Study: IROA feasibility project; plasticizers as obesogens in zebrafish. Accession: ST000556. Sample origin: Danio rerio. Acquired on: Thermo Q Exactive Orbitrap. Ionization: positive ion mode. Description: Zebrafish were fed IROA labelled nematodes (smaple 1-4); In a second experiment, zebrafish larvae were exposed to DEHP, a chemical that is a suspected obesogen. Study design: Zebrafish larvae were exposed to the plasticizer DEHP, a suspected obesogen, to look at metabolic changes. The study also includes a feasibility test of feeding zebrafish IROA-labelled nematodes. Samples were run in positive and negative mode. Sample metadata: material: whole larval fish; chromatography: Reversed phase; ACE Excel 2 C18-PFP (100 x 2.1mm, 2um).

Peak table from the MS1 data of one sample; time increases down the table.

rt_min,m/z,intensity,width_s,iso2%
11.51,90.548,5.1e4,28,-
11.52,83.517,5.2e4,7,-
11.52,227.164,6.3e4,3,-
11.53,245.174,1.6e5,2,-
11.53,251.127,5.8e4,3,-
11.53,193.973,4.0e4,68,-
11.53,255.156,4.0e4,3,-
11.53,183.091,3.9e4,2,-
11.54,148.977,4.2e4,59,-
11.54,151.075,1.9e5,4,-
11.54,91.524,6.6e4,40,-
11.54,195.137,6.5e4,3,-
11.54,213.148,4.4e4,3,-
11.55,90.507,6.0e4,9,-
11.55,172.169,4.5e4,3,-
11.55,99.014,4.0e4,13,-
11.56,111.522,6.0e4,122,-
11.56,154.990,4.2e4,47,-
11.57,343.295,1.2e5,3,-
11.57,169.159,8.4e4,9,-
11.58,83.517,5.0e4,2,-
11.59,376.201,2.7e5,3,5
11.59,229.143,8.6e4,3,-
11.60,186.019,4.6e4,54,-
11.60,293.109,4.4e4,2,-
11.61,272.221,5.0e4,2,-
11.61,89.507,1.1e5,3,-
11.61,109.042,4.7e4,28,-
11.62,103.037,4.7e4,42,-
11.63,168.016,5.1e4,65,-
11.63,79.018,2.6e5,5,-
11.63,137.132,1.6e5,3,-
11.63,83.517,4.6e4,1,-
11.63,102.509,3.9e4,44,-
11.64,89.507,1.1e5,7,-
11.64,102.063,6.2e4,6,-
11.65,289.236,8.7e4,3,-
11.65,145.122,7.8e4,3,-
11.65,102.007,6.9e4,23,-
11.65,73.065,6.2e4,3,-
11.65,169.122,5.8e4,8,-
11.65,90.550,4.4e4,10,-
11.66,272.185,5.0e4,2,-
11.66,205.614,2.5e5,4,-
11.66,255.158,1.3e5,2,-
11.67,90.507,5.3e4,3,-
11.67,353.228,3.3e5,4,4
11.67,313.236,2.8e5,4,-
11.67,185.114,7.2e4,122,-
11.68,102.005,5.3e4,3,-
11.68,113.059,6.5e4,3,-
11.69,348.201,1.3e5,3,-
11.69,353.156,9.1e4,3,-
11.69,225.147,1.5e5,3,-
11.71,73.532,5.1e4,9,-
11.71,103.050,4.2e4,149,-
11.74,79.018,2.6e5,7,-
11.74,155.106,1.4e5,4,-
11.74,109.101,6.0e4,4,-
11.75,247.130,5.2e4,3,-
11.75,82.022,1.3e5,2,-
11.75,89.507,1.1e5,3,-
11.75,102.063,4.8e4,3,-
11.76,152.947,3.9e4,58,-
11.77,199.169,4.2e4,12,-
11.78,295.191,8.0e4,3,-
11.79,213.148,1.2e5,3,-
11.80,502.291,5.3e4,5,-
11.80,89.507,9.7e4,1,-
11.81,304.175,1.8e5,3,-
11.81,113.060,1.7e5,3,-
11.82,837.256,5.6e4,3,-
11.82,299.185,5.0e4,3,-
11.82,83.517,4.2e4,4,-
11.84,79.018,2.3e5,3,-
11.85,172.169,6.5e4,3,-
11.87,261.087,4.4e4,3,-
11.87,79.018,2.5e5,11,-
11.87,209.154,1.2e5,3,-
11.87,317.150,1.0e5,2,-
11.88,83.517,4.6e4,6,-
11.89,82.022,1.1e5,10,-
11.89,89.507,1.0e5,12,-
11.89,188.061,7.6e4,3,-
11.92,88.023,1.3e5,16,-
11.92,90.507,6.1e4,16,-
11.92,465.340,5.9e4,5,-
11.93,482.370,1.9e5,5,5
11.93,186.185,6.9e4,2,-
11.93,487.322,4.8e4,5,-
11.94,171.138,1.4e5,4,-
11.97,102.006,5.9e4,5,-
11.97,157.122,1.4e5,3,-
11.98,609.279,1.1e5,3,-
11.98,139.111,1.0e5,3,-
11.98,169.159,8.1e4,3,-
12.00,82.022,1.0e5,7,-
12.00,90.507,5.1e4,6,-
12.00,73.532,4.8e4,19,-
12.00,229.179,4.5e4,3,-
